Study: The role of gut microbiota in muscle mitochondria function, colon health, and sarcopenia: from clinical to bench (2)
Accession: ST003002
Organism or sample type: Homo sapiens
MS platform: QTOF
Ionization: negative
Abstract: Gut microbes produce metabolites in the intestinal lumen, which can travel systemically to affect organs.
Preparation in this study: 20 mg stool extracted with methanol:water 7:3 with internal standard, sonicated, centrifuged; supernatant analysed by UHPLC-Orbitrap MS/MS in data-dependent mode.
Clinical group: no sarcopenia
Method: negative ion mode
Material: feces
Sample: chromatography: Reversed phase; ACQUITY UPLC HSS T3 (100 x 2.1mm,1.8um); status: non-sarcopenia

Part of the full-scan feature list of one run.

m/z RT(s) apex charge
540.990 42 6.7e2 -
636.971 42 5.6e2 -
642.988 42 5.3e2 -
529.036 42 5.2e2 -
554.970 42 5.1e2 -
627.014 42 4.8e2 -
576.959 42 4.7e2 -
358.932 43 8.8e2 -
418.973 43 6.6e2 -
440.934 43 6.0e2 -
180.948 43 5.4e2 -
398.978 43 5.3e2 -
238.993 43 4.2e2 -
159.966 43 4.2e2 -
298.924 43 1.1e3 -
134.961 43 8.9e2 -
314.895 43 8.6e2 -
302.135 43 8.5e2 -
374.907 43 6.7e2 -
287.109 43 6.3e2 -
292.906 43 4.7e2 -
369.113 43 4.4e2 -
418.942 43 3.6e2 -
101.002 43 3.3e2 -
254.948 43 3.0e2 -
225.086 44 6.4e2 -
217.119 44 5.2e2 -
194.989 44 4.5e2 -
285.095 44 4.3e2 -
438.965 44 3.7e2 -
434.975 44 3.0e2 -
118.969 44 9.9e2 -
258.984 44 7.6e2 -
132.946 44 6.2e2 -
119.947 45 8.7e2 -
110.900 45 6.7e2 -
181.966 45 6.6e2 -
282.028 45 4.3e2 -
318.992 45 1.1e3 -
334.970 45 1.0e3 -
